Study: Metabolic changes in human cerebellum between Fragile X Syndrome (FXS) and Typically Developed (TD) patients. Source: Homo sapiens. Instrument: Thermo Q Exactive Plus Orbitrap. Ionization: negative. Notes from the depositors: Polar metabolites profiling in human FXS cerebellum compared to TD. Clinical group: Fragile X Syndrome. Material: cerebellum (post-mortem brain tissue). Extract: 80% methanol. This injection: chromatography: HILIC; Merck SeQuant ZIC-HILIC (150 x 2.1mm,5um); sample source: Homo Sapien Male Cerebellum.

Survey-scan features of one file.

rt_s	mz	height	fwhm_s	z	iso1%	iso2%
390	93.033	1.1e6	31	-	-	-
390	106.040	6.3e5	10	1	5	-
390	115.075	4.4e5	92	-	-	-
390	107.035	2.2e5	13	-	-	-
390	109.040	2.0e5	7	-	-	-
392	116.071	7.6e5	12	1	8	-
393	89.023	6.0e5	9	-	-	-
395	84.008	2.0e5	19	-	-	-
396	114.933	2.3e5	9	-	-	-
397	106.040	4.1e5	6	-	-	-
397	80.964	2.6e5	6	-	-	-
399	134.894	4.4e5	18	-	-	-
400	116.927	4.7e6	251	-	-	-
400	94.979	5.9e5	25	-	-	-
400	114.933	2.2e5	4	-	-	-
406	134.894	4.7e5	12	-	-	-
406	114.055	3.1e5	7	1	9	-
409	129.091	4.9e5	10	-	-	-
411	93.033	1.1e6	6	-	-	-
411	106.040	8.2e5	15	1	5	-
411	121.028	2.4e5	41	-	-	-
412	180.066	9.4e5	12	1	10	-
412	151.060	3.3e5	12	1	6	-
412	90.932	2.7e5	7	-	-	-
415	109.040	2.5e5	19	-	-	-
416	89.023	5.4e5	7	-	-	-
419	90.932	3.0e5	6	-	-	-
422	93.033	1.0e6	6	-	-	-
422	129.091	4.6e5	9	-	-	-
422	114.933	2.4e5	22	-	-	-
422	80.964	2.3e5	28	-	-	-
424	94.979	5.8e5	16	-	-	-
424	134.894	4.7e5	15	-	-	-
424	115.075	4.2e5	41	-	-	-
425	117.928	5.5e5	184	-	-	-
427	129.091	5.1e5	4	-	-	-
427	90.932	3.0e5	6	-	-	-
431	135.029	1.2e6	12	1	5	-
435	94.979	5.4e5	9	-	-	-
437	93.033	1.0e6	6	-	-	-
437	167.020	6.8e5	12	1	5	-
437	165.005	3.6e5	12	1	6	-
437	91.021	1.9e5	38	-	-	-
438	89.023	6.1e5	7	-	-	-
438	134.894	4.3e5	12	-	-	-
438	115.075	4.0e5	12	-	-	-
438	266.947	2.0e5	10	-	-	-
441	93.033	1.0e6	9	-	-	-
443	90.932	3.2e5	12	-	-	-
444	129.091	5.0e5	7	-	-	-
444	114.933	2.3e5	20	-	-	-
446	121.028	2.3e5	23	-	-	-
447	136.891	8.4e5	6	-	-	-
447	90.932	3.2e5	7	-	-	-
447	245.043	2.3e5	10	-	-	-
449	89.023	5.0e5	7	-	-	-
450	129.091	4.8e5	6	-	-	-
450	137.891	2.7e5	6	-	-	-
452	107.035	2.0e5	6	-	-	-
453	134.894	8.1e6	13	-	-	-
453	136.891	2.6e6	10	-	-	-
453	93.033	1.0e6	10	-	-	-
453	135.894	8.9e5	12	1	6	-
453	132.899	4.5e5	12	-	-	-
453	96.969	3.7e5	10	-	-	-
454	181.071	9.9e5	13	1	8	-
454	129.091	5.1e5	10	-	-	-
454	217.048	4.0e5	9	1	6	35
454	90.932	3.1e5	6	-	-	-
456	89.023	5.6e5	6	-	-	-
456	91.021	2.1e5	32	-	-	-
456	84.008	2.0e5	35	-	-	-
462	80.964	2.4e5	35	-	-	-
463	94.979	5.4e5	18	-	-	-
465	93.033	1.1e6	6	-	-	-
465	106.040	5.4e5	6	1	5	-
465	129.091	5.1e5	10	-	-	-
465	107.035	2.2e5	10	-	-	-
468	308.099	3.1e5	12	1	14	-
469	117.928	5.5e5	87	-	-	-
471	89.023	5.6e5	7	-	-	-
471	118.050	4.7e5	6	1	5	-
471	106.040	3.5e5	7	-	-	-
472	114.933	2.5e5	15	-	-	-
472	146.024	2.4e5	28	-	-	-
475	88.039	8.4e5	4	-	-	-
476	129.091	5.2e5	10	-	-	-
478	93.033	1.1e6	12	-	-	-
479	88.039	3.6e6	6	-	-	-
479	152.043	2.7e5	17	-	-	-
479	121.028	2.6e5	20	-	-	-
481	165.040	1.6e6	10	1	5	-
481	195.050	3.1e5	27	1	8	-
481	215.039	2.7e5	14	1	5	-
482	88.039	4.9e6	9	1	3	-
482	130.061	3.3e6	11	1	5	1
482	283.114	1.0e6	11	1	9	1
482	171.006	4.8e5	11	-	-	-
482	229.987	5.9e5	11	-	-	-
484	89.023	5.7e5	7	-	-	-
484	318.096	5.4e5	10	1	8	-
484	387.165	3.0e5	10	1	14	2
484	84.008	2.0e5	9	-	-	-
485	165.018	2.1e5	171	1	12	-
486	129.091	5.5e5	9	-	-	-
489	298.114	2.3e5	6	1	7	-
491	90.932	2.9e5	7	-	-	-
491	100.932	2.1e5	7	-	-	-
492	166.053	5.9e5	14	-	-	-
492	91.021	2.2e5	32	-	-	-
492	230.039	2.0e5	8	1	5	-
492	313.113	2.9e5	10	1	11	-
494	167.043	4.0e5	16	-	-	-
494	127.050	3.1e5	9	1	6	-
494	200.997	2.3e5	13	-	-	-
495	145.061	6.3e6	15	1	5	-
495	93.033	1.1e6	6	-	-	-
495	90.932	2.9e5	6	-	-	-
495	182.986	2.7e5	10	-	-	-
495	146.024	2.5e5	38	-	-	-
495	121.028	2.5e5	28	-	-	-
497	292.059	2.5e5	12	-	-	-
498	124.006	3.7e6	13	-	-	-
498	89.023	6.2e5	16	-	-	-
498	115.075	4.7e5	63	-	-	-
498	271.004	2.3e5	8	1	6	9
499	175.024	4.4e6	10	1	7	1
499	274.950	6.8e5	10	-	-	-
501	254.016	4.0e5	12	1	6	3
501	84.008	2.0e5	25	-	-	-
501	208.985	1.9e5	16	-	-	-
504	107.035	2.1e5	6	-	-	-
504	131.045	2.1e5	17	-	-	-
505	166.053	5.7e5	6	-	-	-
507	94.979	7.1e5	55	-	-	-
510	93.033	1.1e6	13	-	-	-
510	166.053	6.1e5	18	-	-	-
513	188.056	1.6e6	16	1	8	-
513	161.045	3.0e5	16	1	7	-
516	146.965	3.2e5	18	-	-	-
517	89.023	5.3e5	13	-	-	-
520	194.905	1.1e6	25	-	-	-
520	195.905	2.1e5	23	-	-	-
521	134.894	3.2e5	23	-	-	-
521	121.028	2.4e5	6	-	-	-
521	240.871	2.1e5	168	-	-	-
524	201.981	5.3e5	10	-	-	-
524	168.027	4.2e5	16	1	5	-
524	104.034	3.2e5	7	-	-	-
524	100.932	2.1e5	12	-	-	-
525	245.971	1.4e6	8	-	-	-
526	183.970	1.2e6	10	1	4	2
526	102.055	8.8e5	9	1	5	-
526	130.050	6.7e5	6	-	-	-
526	114.018	2.4e5	6	-	-	-
526	313.974	4.8e5	10	-	-	-
526	315.081	3.7e5	10	1	11	2
527	146.045	1.4e7	13	1	6	1
527	214.048	2.5e6	12	1	5	-
527	128.034	9.9e5	13	1	6	-
527	129.091	5.8e5	13	-	-	-
527	89.023	5.8e5	12	-	-	-
527	115.075	4.6e5	22	-	-	-
527	174.031	2.7e5	12	-	-	-
527	349.019	2.1e5	11	-	-	-
527	156.029	2.0e5	6	-	-	-
529	94.979	6.2e5	7	-	-	-
529	121.028	2.6e5	29	1	12	-
529	80.964	2.5e5	71	-	-	-
529	84.008	2.1e5	66	-	-	-
530	96.968	2.7e5	9	-	-	-
530	273.966	3.6e6	16	1	10	3
530	343.076	2.4e5	10	1	14	3
532	88.039	5.3e5	7	1	8	-
532	175.037	2.1e5	15	-	-	-
533	174.040	5.8e7	13	1	7	1
533	130.050	2.1e6	9	1	5	-
533	114.019	4.3e5	9	-	-	-
533	371.071	2.6e5	9	1	15	-
534	106.040	7.9e5	6	-	-	-
534	89.023	5.5e5	9	-	-	-
534	115.075	4.9e5	47	-	-	-
534	117.928	3.2e5	6	-	-	-
534	143.107	3.1e5	453	-	-	-
534	182.058	2.4e5	15	-	-	-
536	93.033	1.1e6	4	-	-	-
536	174.033	3.4e5	10	-	-	-
536	244.059	3.0e5	14	1	8	-
536	196.022	2.2e5	13	-	-	-
537	94.979	5.8e5	31	-	-	-
539	205.960	6.5e5	13	1	5	36
539	166.054	4.4e5	16	-	-	-
540	132.029	2.2e6	12	1	4	-
540	129.091	5.9e5	6	-	-	-
542	239.115	1.4e6	10	1	11	1
542	90.932	2.7e5	15	-	-	-
542	339.040	2.6e5	8	1	16	-
548	89.023	4.9e5	6	-	-	-
549	166.053	5.2e5	12	-	-	-
552	117.018	5.3e5	6	-	-	-
553	93.033	1.0e6	22	-	-	-
553	129.091	5.6e5	13	-	-	-
555	89.023	5.1e5	9	-	-	-
555	90.932	4.2e5	6	-	-	-
555	147.029	2.8e5	12	-	-	-
555	114.933	2.6e5	25	-	-	-
556	134.894	3.0e5	6	-	-	-
558	107.035	2.4e5	6	-	-	-
559	166.053	5.3e5	6	-	-	-
562	146.965	2.6e5	40	-	-	-
565	129.091	5.4e5	10	-	-	-
565	89.023	5.0e5	9	-	-	-
565	90.932	4.2e5	20	-	-	-
567	121.028	2.3e5	16	-	-	-
568	80.964	2.2e5	25	-	-	-
571	146.024	2.3e5	7	-	-	-
574	140.011	5.7e5	13	-	-	-
575	129.091	5.2e5	6	-	-	-
575	89.023	5.2e5	10	-	-	-
581	93.033	1.0e6	9	-	-	-
581	94.979	4.7e5	10	-	-	-
581	146.024	2.3e5	16	-	-	-
583	89.023	5.1e5	6	-	-	-
584	333.060	4.2e5	9	1	9	2
586	117.928	7.3e5	326	-	-	-
587	179.055	6.2e6	12	1	7	1
587	278.982	1.8e6	11	1	11	2
587	359.120	5.4e5	8	1	12	4
587	242.052	4.1e5	10	-	-	-
587	114.933	3.4e5	47	-	-	-
587	201.038	3.4e5	12	1	6	-
587	161.045	2.6e5	12	-	-	-
587	107.035	2.3e5	18	-	-	-
589	93.033	1.0e6	6	-	-	-
590	133.013	4.4e6	13	1	4	1
590	90.932	3.1e5	4	-	-	-
592	129.091	5.4e5	12	-	-	-
592	91.021	2.3e5	26	-	-	-
592	80.964	2.3e5	25	-	-	-
593	194.905	1.2e6	119	-	-	-
593	109.040	2.4e5	18	-	-	-
596	93.033	9.9e5	9	-	-	-
597	121.028	2.4e5	38	-	-	-
597	146.024	2.2e5	37	-	-	-
599	90.932	3.5e5	9	-	-	-
600	89.023	5.0e5	12	-	-	-
600	115.075	4.4e5	32	-	-	-
602	129.091	5.4e5	15	-	-	-
602	78.958	2.1e5	38	-	-	-
605	94.979	4.3e5	10	-	-	-
608	96.968	7.2e5	41	-	-	-
608	90.932	3.8e5	7	-	-	-
608	133.013	3.8e5	12	-	-	-
609	80.964	2.2e5	18	-	-	-
613	93.033	1.0e6	7	-	-	-
613	91.021	2.1e5	13	-	-	-
615	106.040	5.8e5	4	1	6	-
615	115.075	4.6e5	13	-	-	-
616	89.023	5.5e5	6	-	-	-
616	90.932	3.9e5	10	-	-	-
616	134.894	2.1e5	6	-	-	-
618	129.091	5.7e5	18	-	-	-
621	93.033	9.6e5	7	-	-	-
621	259.023	3.4e5	11	-	-	-
625	285.073	5.1e5	9	1	13	2
627	303.084	2.4e6	9	1	12	2
627	403.009	7.3e5	7	1	19	4
627	216.853	4.0e5	16	-	-	-
627	106.040	2.7e5	6	-	-	-
630	96.968	5.0e5	4	-	-	-
630	166.054	4.8e5	9	-	-	-
630	134.894	2.4e5	50	-	-	-
633	114.933	2.4e5	9	-	-	-
635	121.028	2.2e5	7	-	-	-
635	107.035	2.1e5	9	-	-	-
637	96.968	5.0e5	22	-	-	-
639	259.023	2.5e5	12	1	9	1
641	93.033	1.0e6	18	-	-	-
641	166.054	5.0e5	12	-	-	-
643	89.023	4.6e5	19	-	-	-
643	94.979	4.1e5	20	-	-	-
644	129.091	5.3e5	7	-	-	-
646	93.033	9.9e5	10	-	-	-
646	121.028	2.4e5	31	-	-	-
647	90.932	4.3e5	22	-	-	-
647	107.035	2.7e5	3	-	-	-
654	129.091	5.7e5	18	-	-	-
654	91.021	2.4e5	63	-	-	-
654	80.964	2.3e5	63	-	-	-
656	166.054	5.0e5	6	-	-	-
659	106.040	6.4e5	7	1	7	3
659	146.024	2.6e5	66	-	-	-
659	109.040	2.1e5	4	-	-	-
659	107.035	2.1e5	6	-	-	-
659	92.928	1.9e5	9	-	-	-
660	115.075	4.8e5	50	-	-	-
662	89.023	5.1e5	20	-	-	-
662	166.054	4.1e5	6	-	-	-
662	114.933	2.3e5	7	-	-	-
665	216.854	3.2e5	13	-	-	-
666	96.959	9.7e5	12	-	-	-
668	106.040	5.1e5	6	-	-	-
668	166.054	4.3e5	6	-	-	-
668	96.968	3.0e5	6	-	-	-
671	114.933	2.3e5	7	-	-	-
675	93.033	9.9e5	7	-	-	-
675	90.932	4.1e5	9	-	-	-
675	121.028	2.1e5	4	-	-	-
679	115.075	4.7e5	19	-	-	-
682	129.091	5.8e5	22	-	-	-
682	106.040	5.5e5	4	-	-	-
687	93.033	9.5e5	6	-	-	-
687	90.932	4.6e5	9	-	-	-
687	94.979	3.9e5	12	-	-	-
690	106.040	7.4e5	6	-	-	-
694	129.091	5.2e5	6	-	-	-
694	114.933	2.4e5	13	-	-	-
695	93.033	1.0e6	17	-	-	-
697	106.040	9.3e5	10	-	-	-
697	109.040	2.6e5	20	-	-	-
700	90.932	4.5e5	10	-	-	-
700	89.023	4.4e5	9	-	-	-
700	96.968	2.7e5	6	-	-	-
703	80.964	2.1e5	33	-	-	-
704	94.979	4.0e5	19	-	-	-
707	90.932	4.3e5	4	-	-	-
707	96.968	2.7e5	9	-	-	-
707	146.024	2.1e5	17	-	-	-
708	166.053	5.1e5	26	-	-	-
708	89.023	4.4e5	6	-	-	-
710	106.040	1.7e6	4	1	5	1
710	107.035	6.4e5	6	-	-	-
710	109.040	4.9e5	9	-	-	-
710	145.051	4.0e5	6	-	-	-
710	132.056	3.2e5	7	-	-	-
710	148.051	2.4e5	7	-	-	-
710	136.051	2.1e5	7	-	-	-
710	131.035	2.1e5	6	-	-	-
710	163.062	1.9e5	7	-	-	-
710	91.029	1.9e5	7	-	-	-
714	146.965	2.3e5	70	-	-	-
714	91.021	2.2e5	15	-	-	-
717	93.033	9.7e5	10	-	-	-
717	96.968	2.4e5	15	-	-	-
717	114.933	2.3e5	35	-	-	-
719	121.028	2.3e5	22	-	-	-
720	166.053	5.0e5	9	-	-	-
720	90.932	4.4e5	15	-	-	-
722	106.040	7.6e5	13	-	-	-
722	178.902	3.8e5	26	-	-	-
723	89.023	4.0e5	9	-	-	-
724	94.979	3.9e5	17	-	-	-
726	166.053	4.9e5	7	-	-	-
727	90.932	4.4e5	9	-	-	-
730	93.033	9.9e5	22	-	-	-
730	92.928	1.9e5	19	-	-	-
735	106.040	6.9e5	6	1	7	-
735	146.024	2.5e5	87	-	-	-
736	166.053	4.7e5	7	-	-	-
736	90.932	4.5e5	35	-	-	-
739	106.040	6.1e5	4	-	-	-
740	115.075	4.8e5	17	-	-	-
740	143.107	2.9e5	15	-	-	-
740	121.028	2.3e5	22	1	7	-
742	94.979	3.9e5	12	-	-	-
743	134.894	1.9e5	42	-	-	-
745	107.035	2.9e5	6	-	-	-
746	166.053	4.9e5	10	-	-	-
749	80.964	2.1e5	7	-	-	-
751	115.075	4.9e5	20	-	-	-
752	106.040	9.2e5	9	-	-	-
753	93.033	9.5e5	23	-	-	-
753	143.107	2.9e5	16	-	-	-
755	114.933	2.3e5	19	-	-	-
755	91.021	2.2e5	16	-	-	-
756	109.040	3.5e5	22	-	-	-
758	94.979	3.9e5	10	-	-	-
759	121.028	2.4e5	30	-	-	-
764	91.021	2.2e5	7	-	-	-
767	89.023	3.6e5	6	1	6	28
768	320.063	3.5e5	10	1	11	3
769	89.023	4.3e5	10	-	-	-
769	83.024	1.9e5	13	-	-	-
771	90.932	4.3e5	6	-	-	-
771	107.035	3.6e5	6	-	-	-
772	106.040	9.4e5	25	-	-	-
772	145.051	1.9e5	12	-	-	-
775	90.932	4.2e5	7	-	-	-
775	94.979	3.7e5	4	-	-	-
778	173.104	9.9e5	19	1	7	-
778	89.023	4.2e5	6	-	-	-
783	115.075	4.9e5	19	-	-	-
783	146.965	3.4e5	109	-	-	-
784	129.091	6.6e5	13	-	-	-
784	80.964	2.2e5	17	-	-	-
785	143.107	3.1e5	38	-	-	-
787	107.035	6.0e5	6	-	-	-
787	90.932	4.0e5	7	-	-	-
787	114.933	2.4e5	51	-	-	-
793	106.040	1.4e6	7	1	6	-
